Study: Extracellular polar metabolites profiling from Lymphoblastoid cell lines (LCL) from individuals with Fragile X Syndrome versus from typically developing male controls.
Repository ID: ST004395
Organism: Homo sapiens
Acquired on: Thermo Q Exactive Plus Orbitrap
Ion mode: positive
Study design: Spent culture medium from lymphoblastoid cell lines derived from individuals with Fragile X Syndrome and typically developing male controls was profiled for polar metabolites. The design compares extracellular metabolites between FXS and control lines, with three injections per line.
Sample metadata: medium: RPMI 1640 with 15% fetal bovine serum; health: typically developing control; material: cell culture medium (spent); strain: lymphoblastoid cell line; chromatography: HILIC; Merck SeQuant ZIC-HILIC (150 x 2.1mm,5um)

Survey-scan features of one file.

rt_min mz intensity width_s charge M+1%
2.31 334.294 1.0e5 6 - -
2.31 216.196 8.6e4 33 - -
2.31 688.199 7.9e4 27 - -
2.31 213.159 7.1e4 20 - -
2.31 100.051 6.9e4 126 - -
2.31 534.295 6.4e4 6 - -
2.31 583.253 5.1e4 9 - -
2.31 178.035 4.7e4 20 - -
2.34 263.121 3.8e5 12 - -
2.34 482.323 3.7e5 9 1 27
2.34 758.220 3.6e5 62 1 75
2.34 482.360 2.6e5 10 1 32
2.34 77.281 2.1e5 9 - -
2.34 832.239 1.6e5 74 - -
2.34 311.205 1.5e5 7 - -
2.34 371.326 1.3e5 7 - -
2.34 347.082 1.3e5 9 - -
2.34 257.128 1.2e5 7 - -
2.36 468.308 3.5e5 10 1 34
2.36 287.080 1.4e5 9 - -
2.36 354.184 1.3e5 6 - -
2.36 358.243 8.6e4 9 - -
2.36 198.185 8.3e4 13 - -
2.36 906.257 7.9e4 94 - -
2.36 196.133 6.2e4 11 - -
2.36 306.091 6.0e4 6 - -
2.38 333.144 3.6e5 7 - -
2.38 289.248 2.0e5 6 - -
2.38 585.270 1.5e5 9 - -
2.38 415.253 1.1e5 4 - -
2.38 321.090 1.1e5 6 - -
2.38 180.174 6.3e4 6 - -
2.38 208.169 5.0e4 7 - -
2.41 432.310 3.2e5 9 1 23
2.41 414.299 2.9e5 9 1 32
2.41 353.090 1.9e5 10 - -
2.41 450.321 1.9e5 9 - -
2.41 304.248 1.9e5 9 - -
2.41 297.190 1.7e5 7 - -
2.41 393.209 1.6e5 9 - -
2.41 314.216 1.4e5 7 - -
2.41 834.238 1.1e5 80 1 71
2.41 211.144 1.0e5 7 - -
2.41 727.398 9.9e4 7 - -
2.41 437.235 9.9e4 9 - -
2.41 454.328 8.3e4 7 - -
2.41 409.183 8.3e4 6 - -
2.41 193.143 7.3e4 6 - -
2.41 205.097 6.5e4 6 - -
2.41 231.149 6.2e4 32 - -
2.41 198.017 4.4e4 9 - -
2.43 371.227 2.4e5 7 - -
2.43 760.220 2.1e5 42 - -
2.43 533.325 1.6e5 7 - -
2.43 318.227 1.2e5 7 - -
2.43 240.232 1.1e5 9 - -
2.43 394.316 1.1e5 6 - -
2.43 348.274 8.7e4 13 - -
2.43 584.261 7.1e4 7 - -
2.43 907.258 6.9e4 91 - -
2.46 253.164 4.2e5 7 - -
2.46 229.154 2.3e5 7 - -
2.46 230.175 1.2e5 6 - -
2.46 287.269 7.4e4 6 - -
2.46 103.076 6.9e4 9 - -
2.46 313.175 6.1e4 20 - -
2.46 516.299 5.6e4 9 - -
2.46 299.138 5.0e4 6 - -
2.46 132.056 4.9e4 89 - -
2.48 212.164 3.0e5 7 - -
2.48 163.075 2.8e5 7 - -
2.48 305.157 2.4e5 7 - -
2.48 162.091 2.1e5 7 - -
2.48 349.183 1.8e5 7 - -
2.48 148.039 1.2e5 6 - -
2.48 215.978 7.2e4 6 - -
2.48 220.042 7.2e4 6 - -
2.48 163.123 6.2e4 12 - -
2.48 315.133 5.9e4 7 - -
2.50 114.037 4.3e5 7 - -
2.50 91.055 4.3e5 31 - -
2.50 862.277 3.5e5 6 1 42
2.50 284.196 3.2e5 12 1 15
2.50 192.159 2.5e5 6 - -
2.50 133.086 2.3e5 9 - -
2.50 907.335 2.1e5 6 - -
2.50 306.263 1.9e5 7 - -
2.50 89.060 1.8e5 15 - -
2.50 271.165 1.7e5 7 - -
2.50 325.121 1.6e5 7 - -
2.50 316.248 1.4e5 6 - -
2.50 198.149 1.4e5 9 - -
2.50 256.175 1.4e5 4 - -
2.50 453.343 9.6e4 4 - -
2.50 261.130 8.3e4 9 - -
2.50 572.144 7.0e4 6 - -
2.50 174.112 6.4e4 20 - -
2.50 184.133 4.9e4 12 - -
2.50 285.290 4.7e4 7 - -
2.50 264.124 4.3e4 22 - -
